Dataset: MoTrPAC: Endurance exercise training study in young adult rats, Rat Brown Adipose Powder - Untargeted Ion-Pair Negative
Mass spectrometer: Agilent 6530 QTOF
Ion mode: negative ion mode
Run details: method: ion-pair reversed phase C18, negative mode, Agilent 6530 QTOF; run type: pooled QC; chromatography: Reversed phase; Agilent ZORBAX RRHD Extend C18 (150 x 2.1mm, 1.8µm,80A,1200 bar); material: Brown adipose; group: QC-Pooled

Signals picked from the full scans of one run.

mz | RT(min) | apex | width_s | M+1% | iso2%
645.276 | 15.41 | 2.0e3 | 5 | - | -
903.182 | 15.43 | 5.8e3 | 7 | 21 | -
662.366 | 15.43 | 5.1e3 | 6 | 33 | 19
988.159 | 15.43 | 4.3e3 | 6 | 30 | -
1169.596 | 15.43 | 3.2e3 | 5 | 60 | -
979.576 | 15.43 | 3.0e3 | 5 | 56 | -
1073.136 | 15.43 | 2.7e3 | 7 | - | -
1104.685 | 15.45 | 6.2e3 | 5 | 56 | 22
774.565 | 15.45 | 5.1e3 | 5 | 58 | 24
665.340 | 15.45 | 4.7e3 | 7 | 56 | -
729.386 | 15.45 | 4.0e3 | 6 | 43 | -
633.352 | 15.45 | 3.2e3 | 7 | 38 | -
435.251 | 15.45 | 3.0e3 | 7 | - | -
1189.662 | 15.45 | 2.8e3 | 6 | 72 | -
498.247 | 15.45 | 2.4e3 | 8 | 36 | -
568.347 | 15.45 | 2.1e3 | 8 | - | -
506.325 | 15.45 | 2.1e3 | 6 | - | -
613.287 | 15.45 | 2.0e3 | 5 | - | -
1008.224 | 15.46 | 6.9e3 | 5 | 37 | -
1093.203 | 15.46 | 4.7e3 | 6 | 40 | -
1178.178 | 15.46 | 3.4e3 | 5 | 30 | -
507.442 | 15.46 | 3.3e3 | 5 | - | -
748.550 | 15.46 | 3.1e3 | 6 | 48 | -
420.198 | 15.46 | 2.9e3 | 4 | - | -
1052.335 | 15.46 | 2.6e3 | 10 | 74 | -
283.263 | 15.46 | 2.4e3 | 45 | - | -
435.128 | 15.46 | 2.0e3 | 5 | - | -
529.427 | 15.46 | 2.0e3 | 5 | 45 | -
821.434 | 15.46 | 1.8e3 | 6 | 69 | -
729.427 | 15.46 | 1.7e3 | 7 | - | -
395.248 | 15.48 | 4.5e3 | 5 | - | -
848.580 | 15.48 | 3.8e3 | 5 | 51 | -
822.565 | 15.48 | 3.4e3 | 6 | - | -
826.787 | 15.48 | 3.2e3 | 4 | - | -
603.436 | 15.48 | 2.5e3 | 5 | - | -
996.741 | 15.48 | 2.4e3 | 5 | - | -
911.764 | 15.48 | 2.3e3 | 5 | - | -
1120.666 | 15.51 | 5.4e3 | 5 | 50 | 18
511.303 | 15.51 | 2.5e3 | 6 | - | -
1194.165 | 15.53 | 5.9e3 | 8 | - | -
1094.653 | 15.53 | 5.6e3 | 6 | 60 | 32
439.273 | 15.53 | 4.0e3 | 6 | 27 | -
1179.631 | 15.53 | 2.9e3 | 5 | 53 | 32
763.325 | 15.53 | 2.8e3 | 6 | 45 | -
766.301 | 15.55 | 3.3e3 | 6 | - | -
1109.187 | 15.56 | 8.0e3 | 8 | 40 | -
521.261 | 15.56 | 7.0e3 | 7 | 27 | -
606.239 | 15.56 | 4.4e3 | 8 | 30 | -
1058.593 | 15.56 | 4.3e3 | 5 | 54 | -
743.448 | 15.56 | 3.3e3 | 8 | 53 | -
483.300 | 15.56 | 3.0e3 | 6 | - | -
518.286 | 15.56 | 2.0e3 | 7 | - | -
576.358 | 15.56 | 2.0e3 | 6 | - | -
640.347 | 15.56 | 1.8e3 | 8 | - | -
740.473 | 15.56 | 1.7e3 | 6 | - | -
526.459 | 15.56 | 1.7e3 | 7 | - | -
925.541 | 15.58 | 3.8e3 | 4 | 57 | -
691.217 | 15.58 | 3.5e3 | 7 | 31 | -
776.195 | 15.58 | 2.9e3 | 6 | - | -
861.172 | 15.58 | 2.0e3 | 7 | - | -
527.324 | 15.58 | 2.0e3 | 6 | - | -
1195.167 | 15.58 | 1.7e3 | 9 | - | -
538.351 | 15.60 | 6.0e3 | 6 | 47 | -
470.214 | 15.60 | 4.8e3 | 6 | 42 | -
485.145 | 15.60 | 4.7e3 | 5 | 17 | 27
467.240 | 15.60 | 3.7e3 | 6 | 24 | -
798.565 | 15.60 | 3.7e3 | 6 | 41 | -
782.571 | 15.60 | 2.7e3 | 4 | - | -
711.281 | 15.60 | 1.9e3 | 6 | - | -
946.147 | 15.60 | 1.9e3 | 6 | - | -
623.416 | 15.61 | 7.7e3 | 7 | 43 | 10
737.487 | 15.61 | 4.1e3 | 6 | 54 | -
464.289 | 15.61 | 2.3e3 | 5 | - | -
504.311 | 15.61 | 2.2e3 | 6 | - | -
467.292 | 15.61 | 1.9e3 | 8 | - | -
466.295 | 15.63 | 5.3e3 | 6 | - | -
631.259 | 15.63 | 5.1e3 | 6 | - | -
609.351 | 15.63 | 4.5e3 | 6 | 53 | -
716.237 | 15.63 | 3.4e3 | 7 | - | -
801.216 | 15.63 | 3.2e3 | 5 | - | -
594.342 | 15.63 | 3.2e3 | 6 | - | -
546.284 | 15.63 | 2.3e3 | 8 | - | -
520.313 | 15.63 | 2.2e3 | 7 | - | -
796.260 | 15.63 | 2.1e3 | 6 | - | -
971.170 | 15.63 | 2.0e3 | 5 | - | -
566.101 | 15.63 | 1.9e3 | 23 | - | -
708.395 | 15.63 | 1.8e3 | 7 | 53 | -
699.383 | 15.63 | 1.8e3 | 7 | - | -
560.223 | 15.63 | 1.7e3 | 5 | - | -
605.455 | 15.65 | 7.5e3 | 4 | - | -
656.315 | 15.65 | 4.5e3 | 6 | 33 | -
475.245 | 15.65 | 3.5e3 | 6 | - | -
886.193 | 15.65 | 2.2e3 | 6 | - | -
606.376 | 15.65 | 1.8e3 | 8 | 35 | -
547.278 | 15.66 | 5.9e3 | 6 | 30 | -
788.582 | 15.66 | 5.7e3 | 5 | 44 | -
632.257 | 15.66 | 5.2e3 | 7 | 25 | -
717.234 | 15.66 | 4.4e3 | 6 | 29 | -
911.248 | 15.66 | 3.5e3 | 7 | 35 | -
609.526 | 15.66 | 3.0e3 | 7 | 51 | -
741.291 | 15.66 | 2.8e3 | 7 | 34 | -
596.281 | 15.66 | 2.7e3 | 6 | - | -
1081.202 | 15.66 | 2.3e3 | 7 | 56 | -
663.458 | 15.68 | 6.9e3 | 5 | 45 | 14
449.188 | 15.68 | 5.4e3 | 7 | - | -
666.432 | 15.68 | 5.3e3 | 5 | 41 | -
826.270 | 15.68 | 4.4e3 | 7 | 36 | -
883.678 | 15.68 | 3.9e3 | 4 | 72 | -
802.212 | 15.68 | 3.8e3 | 7 | 34 | -
774.565 | 15.68 | 3.5e3 | 6 | 56 | -
887.188 | 15.68 | 3.4e3 | 7 | 35 | -
996.223 | 15.68 | 2.6e3 | 7 | - | -
528.217 | 15.68 | 2.3e3 | 6 | - | -
972.169 | 15.68 | 2.2e3 | 7 | 40 | -
1057.145 | 15.68 | 2.0e3 | 7 | 46 | -
458.169 | 15.68 | 2.0e3 | 8 | - | -
748.438 | 15.68 | 1.9e3 | 4 | - | -
461.144 | 15.70 | 7.5e3 | 6 | - | -
241.217 | 15.70 | 7.0e3 | 6 | 14 | -
299.259 | 15.70 | 6.8e3 | 6 | 26 | -
443.240 | 15.70 | 6.2e3 | 6 | 33 | -
680.297 | 15.70 | 3.5e3 | 6 | - | -
463.141 | 15.70 | 2.8e3 | 7 | 34 | -
765.274 | 15.70 | 1.9e3 | 6 | - | -
580.117 | 15.71 | 2.4e3 | 17 | - | -
651.078 | 15.71 | 2.2e3 | 23 | - | -
416.284 | 15.71 | 2.1e3 | 5 | - | -
384.237 | 15.71 | 1.9e3 | 5 | - | -
1122.995 | 15.71 | 1.9e3 | 10 | - | -
481.124 | 15.71 | 1.9e3 | 19 | - | -
567.343 | 15.71 | 1.8e3 | 9 | - | -
996.742 | 15.73 | 7.8e3 | 20 | - | -
631.472 | 15.75 | 3.3e3 | 4 | 48 | -
384.311 | 15.75 | 2.7e3 | 5 | - | -
543.341 | 15.76 | 8.6e3 | 6 | 28 | 8
414.226 | 15.76 | 7.3e3 | 5 | - | -
411.252 | 15.76 | 5.8e3 | 5 | 33 | -
540.366 | 15.76 | 3.3e3 | 8 | 31 | -
735.242 | 15.76 | 2.6e3 | 8 | - | -
802.598 | 15.76 | 2.4e3 | 5 | - | -
387.286 | 15.76 | 1.7e3 | 5 | - | -
852.610 | 15.78 | 3.2e3 | 5 | 78 | -
805.438 | 15.78 | 2.8e3 | 5 | 61 | -
706.311 | 15.78 | 2.4e3 | 6 | - | -
409.264 | 15.78 | 1.8e3 | 4 | - | -
1180.194 | 15.80 | 5.7e3 | 10 | 43 | 18
1108.715 | 15.80 | 5.6e3 | 5 | 55 | 21
667.355 | 15.80 | 4.0e3 | 7 | - | -
1193.691 | 15.80 | 2.9e3 | 6 | 59 | -
352.210 | 15.81 | 2.0e3 | 5 | - | -
415.306 | 15.83 | 7.0e3 | 5 | 26 | -
389.308 | 15.85 | 8.1e3 | 20 | 34 | 11
401.899 | 15.85 | 6.9e3 | 23 | - | -
231.943 | 15.85 | 4.6e3 | 24 | - | -
953.042 | 15.85 | 2.3e3 | 20 | 30 | -
1081.719 | 15.86 | 6.7e3 | 20 | - | -
569.358 | 15.86 | 4.6e3 | 8 | 37 | -
974.384 | 15.86 | 3.6e3 | 6 | 44 | -
1059.360 | 15.86 | 2.6e3 | 5 | 43 | -
596.354 | 15.86 | 2.0e3 | 7 | - | -
736.057 | 15.86 | 1.9e3 | 22 | - | -
911.764 | 15.88 | 8.0e3 | 21 | - | -
602.348 | 15.88 | 6.4e3 | 6 | - | -
610.373 | 15.88 | 3.6e3 | 8 | - | -
611.374 | 15.88 | 3.1e3 | 6 | 32 | -
868.064 | 15.88 | 2.3e3 | 20 | - | -
704.422 | 15.88 | 1.8e3 | 8 | - | -
486.876 | 15.90 | 8.5e3 | 23 | - | -
1166.697 | 15.90 | 6.1e3 | 19 | 17 | 21
316.921 | 15.90 | 4.0e3 | 21 | - | -
450.298 | 15.90 | 2.2e3 | 7 | - | -
1038.018 | 15.90 | 2.2e3 | 21 | - | -
141.017 | 15.90 | 2.0e3 | 26 | - | -
715.415 | 15.91 | 5.5e3 | 7 | 41 | -
494.299 | 15.91 | 3.9e3 | 93 | - | -
755.445 | 15.91 | 2.6e3 | 6 | - | -
250.145 | 15.91 | 2.6e3 | 6 | - | -
712.438 | 15.91 | 1.9e3 | 8 | - | -
491.321 | 15.91 | 1.7e3 | 19 | - | -
744.287 | 15.93 | 6.1e3 | 5 | 33 | -
829.265 | 15.93 | 5.6e3 | 5 | 27 | -
390.226 | 15.93 | 5.1e3 | 5 | - | -
914.243 | 15.93 | 4.6e3 | 4 | - | -
387.252 | 15.93 | 3.6e3 | 5 | 38 | -
999.220 | 15.93 | 3.6e3 | 5 | - | -
1084.198 | 15.93 | 3.0e3 | 5 | - | -
1054.350 | 15.93 | 2.9e3 | 6 | 60 | 27
1169.173 | 15.93 | 2.4e3 | 5 | - | -
426.358 | 15.93 | 1.9e3 | 6 | - | -
905.198 | 15.95 | 7.8e3 | 4 | 33 | -
990.175 | 15.95 | 7.2e3 | 4 | 33 | -
1075.154 | 15.95 | 4.8e3 | 4 | - | -
970.672 | 15.95 | 3.9e3 | 4 | 67 | -
1160.128 | 15.95 | 3.8e3 | 5 | - | -
489.356 | 15.95 | 3.6e3 | 9 | 21 | -
161.093 | 15.95 | 1.9e3 | 7 | - | -
313.169 | 15.95 | 1.8e3 | 22 | - | -
961.627 | 15.96 | 6.4e3 | 5 | 63 | -
983.606 | 15.96 | 3.6e3 | 4 | 54 | -
486.380 | 15.96 | 3.5e3 | 8 | 36 | -
205.083 | 15.96 | 2.1e3 | 5 | - | -
1173.628 | 15.98 | 6.3e3 | 6 | 49 | -
1075.713 | 15.98 | 4.4e3 | 6 | 63 | -
828.611 | 15.98 | 4.1e3 | 6 | 58 | 19
543.306 | 15.98 | 3.8e3 | 6 | - | -
848.549 | 15.98 | 2.6e3 | 12 | - | -
647.293 | 15.98 | 2.1e3 | 6 | - | -
610.400 | 15.98 | 1.8e3 | 7 | - | -
415.307 | 16.00 | 5.3e3 | 6 | 33 | -
562.355 | 16.00 | 4.5e3 | 7 | - | -
437.267 | 16.00 | 4.2e3 | 8 | 26 | -
500.264 | 16.00 | 3.2e3 | 8 | - | -
835.547 | 16.00 | 3.0e3 | 7 | 53 | -
568.363 | 16.01 | 8.4e3 | 7 | - | -
1190.719 | 16.01 | 4.9e3 | 5 | 58 | 16
558.332 | 16.01 | 3.8e3 | 7 | 37 | 50
749.358 | 16.01 | 3.7e3 | 8 | 44 | -
834.532 | 16.01 | 3.5e3 | 13 | - | -
746.385 | 16.01 | 3.2e3 | 6 | 43 | -
143.991 | 16.01 | 2.9e3 | 27 | - | -
1187.745 | 16.01 | 2.7e3 | 5 | 76 | -
752.333 | 16.03 | 4.3e3 | 12 | 28 | -
820.517 | 16.03 | 2.0e3 | 10 | - | -
655.443 | 16.03 | 1.9e3 | 4 | 59 | -
718.436 | 16.03 | 1.8e3 | 9 | 60 | -
355.264 | 16.05 | 5.1e3 | 6 | 28 | -
506.325 | 16.06 | 5.3e3 | 5 | 33 | -
422.214 | 16.08 | 7.8e3 | 8 | 26 | -
419.240 | 16.08 | 7.3e3 | 7 | 25 | -
1056.819 | 16.08 | 3.3e3 | 6 | 53 | 18
945.577 | 16.08 | 2.5e3 | 4 | 57 | -
615.458 | 16.10 | 5.8e3 | 6 | 48 | -
437.144 | 16.10 | 5.6e3 | 8 | 24 | 34
425.188 | 16.10 | 4.1e3 | 8 | - | -
618.433 | 16.10 | 3.1e3 | 7 | - | -
811.676 | 16.10 | 2.7e3 | 5 | - | -
504.217 | 16.10 | 2.7e3 | 6 | - | -
812.682 | 16.10 | 2.3e3 | 5 | - | -
948.552 | 16.10 | 1.8e3 | 6 | 80 | -
630.388 | 16.10 | 1.7e3 | 6 | 53 | -
608.392 | 16.11 | 3.8e3 | 8 | 32 | -
549.344 | 16.11 | 2.7e3 | 7 | - | -
434.170 | 16.11 | 1.7e3 | 8 | - | -
611.368 | 16.13 | 5.2e3 | 6 | - | -
612.353 | 16.13 | 3.7e3 | 9 | - | -
537.489 | 16.16 | 8.3e3 | 5 | - | -
559.470 | 16.16 | 6.3e3 | 4 | 35 | -
927.268 | 16.16 | 2.8e3 | 12 | - | -
1051.515 | 16.16 | 1.8e3 | 13 | 78 | -
416.242 | 16.20 | 6.4e3 | 7 | 27 | -
732.454 | 16.20 | 4.5e3 | 7 | 51 | 22
669.460 | 16.20 | 4.1e3 | 7 | - | -
854.628 | 16.20 | 3.1e3 | 6 | 66 | -
460.185 | 16.20 | 1.9e3 | 12 | - | -
463.160 | 16.21 | 7.5e3 | 8 | 23 | 42
670.463 | 16.21 | 7.5e3 | 7 | 35 | 9
667.490 | 16.21 | 7.2e3 | 5 | 57 | -
413.267 | 16.21 | 4.6e3 | 7 | 27 | -
886.612 | 16.21 | 3.5e3 | 7 | 36 | -
889.589 | 16.21 | 2.9e3 | 7 | 74 | -
533.207 | 16.21 | 2.2e3 | 7 | - | -
717.505 | 16.21 | 2.1e3 | 4 | 44 | -
530.232 | 16.21 | 2.1e3 | 8 | 52 | -
445.255 | 16.23 | 8.0e3 | 7 | 26 | -
451.204 | 16.23 | 5.8e3 | 8 | 23 | -
889.724 | 16.23 | 4.9e3 | 5 | 46 | -
611.544 | 16.23 | 4.3e3 | 8 | 42 | -
313.170 | 16.25 | 1.8e3 | 8 | - | -
771.479 | 16.26 | 2.5e3 | 10 | 45 | -
719.249 | 16.30 | 4.0e3 | 8 | 37 | -
1144.135 | 16.30 | 1.8e3 | 7 | - | -
549.292 | 16.31 | 6.1e3 | 6 | 43 | -
634.271 | 16.31 | 4.8e3 | 7 | 31 | -
804.226 | 16.31 | 3.8e3 | 6 | 34 | -
889.203 | 16.31 | 3.1e3 | 7 | 29 | -
578.350 | 16.31 | 3.0e3 | 6 | 51 | -
974.180 | 16.31 | 2.9e3 | 6 | 29 | -
1059.158 | 16.31 | 2.6e3 | 6 | 35 | -
373.297 | 16.33 | 1.9e3 | 6 | - | -
569.356 | 16.36 | 3.8e3 | 9 | 34 | -
762.539 | 16.36 | 2.4e3 | 8 | - | -
494.327 | 16.38 | 3.2e3 | 28 | - | -
492.319 | 16.40 | 2.8e3 | 25 | - | -
445.368 | 16.41 | 7.9e3 | 7 | 40 | -
443.247 | 16.43 | 2.8e3 | 9 | 39 | -
444.315 | 16.43 | 2.5e3 | 6 | - | -
604.366 | 16.43 | 2.1e3 | 7 | - | -
708.327 | 16.43 | 2.0e3 | 8 | 45 | -
391.290 | 16.43 | 1.8e3 | 8 | - | -
443.249 | 16.45 | 2.9e3 | 6 | 37 | -
854.301 | 16.45 | 2.5e3 | 9 | 36 | -
1024.255 | 16.45 | 2.2e3 | 6 | 25 | -
939.278 | 16.45 | 2.1e3 | 7 | 42 | -
506.242 | 16.45 | 2.0e3 | 6 | 46 | -
596.393 | 16.46 | 5.5e3 | 9 | 34 | -
392.242 | 16.46 | 4.7e3 | 6 | 27 | -
389.267 | 16.46 | 4.2e3 | 7 | 25 | -
684.346 | 16.46 | 3.0e3 | 8 | - | -
386.327 | 16.46 | 2.1e3 | 6 | - | -
467.288 | 16.48 | 2.6e3 | 8 | - | -
141.017 | 16.50 | 2.0e3 | 10 | - | -
1166.697 | 16.51 | 8.2e3 | 63 | - | -
852.544 | 16.51 | 3.1e3 | 26 | - | -
357.280 | 16.51 | 2.3e3 | 8 | - | -
1038.019 | 16.53 | 3.2e3 | 67 | - | -
1075.966 | 16.53 | 2.0e3 | 18 | - | -
351.251 | 16.55 | 2.7e3 | 6 | - | -
354.226 | 16.55 | 2.5e3 | 6 | - | -
495.301 | 16.55 | 1.7e3 | 42 | - | -
772.515 | 16.58 | 1.9e3 | 18 | 40 | 44
685.488 | 16.59 | 1.8e3 | 10 | - | -
748.486 | 16.61 | 2.9e3 | 9 | 53 | -
716.459 | 16.61 | 1.9e3 | 11 | 68 | -
571.372 | 16.63 | 3.4e3 | 9 | 45 | -
460.331 | 16.63 | 1.8e3 | 6 | - | -
763.583 | 16.64 | 4.6e3 | 10 | - | -
459.328 | 16.64 | 2.8e3 | 9 | - | -
295.264 | 16.66 | 7.4e3 | 7 | 19 | -
313.167 | 16.66 | 1.8e3 | 23 | - | -
572.313 | 16.66 | 1.8e3 | 12 | 60 | -
417.323 | 16.76 | 7.4e3 | 7 | 35 | -
544.281 | 16.79 | 3.6e3 | 143 | - | -
545.282 | 16.79 | 2.1e3 | 12 | - | -
848.563 | 16.81 | 2.6e3 | 31 | - | -
333.280 | 16.83 | 3.8e3 | 8 | 35 | -
806.291 | 16.84 | 5.7e3 | 6 | 41 | -
721.314 | 16.84 | 5.6e3 | 7 | 38 | -
976.247 | 16.84 | 4.2e3 | 6 | 33 | -
891.268 | 16.84 | 3.7e3 | 7 | 50 | -
763.581 | 16.86 | 7.2e3 | 9 | - | -
1061.223 | 16.86 | 2.7e3 | 7 | 58 | -
1146.201 | 16.86 | 2.3e3 | 7 | - | -
580.381 | 16.86 | 1.9e3 | 10 | 43 | -
284.268 | 16.88 | 3.9e3 | 7 | - | -
884.609 | 16.89 | 2.6e3 | 14 | - | -
369.300 | 16.91 | 1.7e3 | 8 | - | -
613.383 | 16.93 | 5.3e3 | 9 | - | -
610.409 | 16.93 | 2.5e3 | 9 | 51 | -
577.375 | 16.94 | 6.6e3 | 8 | 38 | -
662.354 | 16.94 | 2.7e3 | 8 | 34 | -
767.552 | 16.94 | 2.3e3 | 18 | - | -
484.277 | 16.94 | 2.0e3 | 15 | 41 | -
793.535 | 16.96 | 1.9e3 | 21 | - | -
462.201 | 17.03 | 2.1e3 | 9 | - | -
923.507 | 17.04 | 6.6e3 | 7 | 54 | 23
463.290 | 17.04 | 3.3e3 | 7 | 38 | -
945.489 | 17.04 | 2.3e3 | 6 | - | -
359.296 | 17.04 | 2.3e3 | 7 | - | -
671.521 | 17.06 | 6.7e3 | 6 | 42 | -
453.219 | 17.06 | 4.4e3 | 9 | 25 | -
674.495 | 17.06 | 4.0e3 | 8 | 42 | -
895.772 | 17.06 | 3.5e3 | 5 | 61 | -
532.248 | 17.06 | 2.3e3 | 9 | - | -
535.222 | 17.06 | 2.1e3 | 6 | - | -
756.506 | 17.06 | 1.8e3 | 8 | 48 | -
447.270 | 17.08 | 8.5e3 | 9 | 23 | -
465.175 | 17.08 | 6.8e3 | 8 | 24 | 39
613.560 | 17.08 | 4.8e3 | 9 | 47 | -
983.816 | 17.08 | 3.2e3 | 8 | 65 | -
1011.858 | 17.09 | 3.1e3 | 13 | 75 | 43
1029.876 | 17.09 | 2.5e3 | 10 | 82 | 58
706.552 | 17.11 | 1.8e3 | 16 | - | -
593.553 | 17.14 | 4.9e3 | 6 | 42 | -
615.536 | 17.14 | 4.6e3 | 5 | 39 | -
572.313 | 17.14 | 2.6e3 | 12 | 49 | -
763.582 | 17.16 | 7.0e3 | 10 | - | -
564.346 | 17.16 | 2.0e3 | 5 | 43 | -
977.913 | 17.18 | 6.7e3 | 7 | 69 | 39
476.263 | 17.18 | 2.0e3 | 5 | - | -
619.567 | 17.18 | 1.9e3 | 5 | - | -
641.552 | 17.18 | 1.9e3 | 5 | - | -
668.405 | 17.19 | 4.2e3 | 6 | - | -
605.406 | 17.19 | 3.3e3 | 6 | 54 | -
803.614 | 17.19 | 1.8e3 | 14 | - | -
383.317 | 17.21 | 1.9e3 | 6 | - | -
848.525 | 17.23 | 4.1e3 | 46 | - | -
778.576 | 17.26 | 1.8e3 | 14 | - | -
409.310 | 17.28 | 5.9e3 | 7 | 32 | -
1030.466 | 17.28 | 2.4e3 | 7 | - | -
945.490 | 17.29 | 4.0e3 | 7 | - | -
446.331 | 17.29 | 3.2e3 | 7 | 28 | -
781.563 | 17.29 | 2.4e3 | 16 | - | -
946.519 | 17.29 | 1.9e3 | 6 | - | -
763.580 | 17.31 | 8.0e3 | 6 | - | -
463.288 | 17.31 | 7.7e3 | 8 | 38 | -
606.379 | 17.31 | 5.7e3 | 7 | 48 | 16
621.401 | 17.31 | 3.3e3 | 7 | 42 | 23
684.396 | 17.33 | 4.9e3 | 7 | 47 | -
860.594 | 17.33 | 2.1e3 | 15 | - | -
373.310 | 17.33 | 1.9e3 | 7 | - | -
747.567 | 17.33 | 1.8e3 | 47 | - | -
477.307 | 17.34 | 2.0e3 | 10 | - | -
472.347 | 17.38 | 4.7e3 | 7 | 42 | -
297.280 | 17.41 | 7.9e3 | 7 | 25 | -
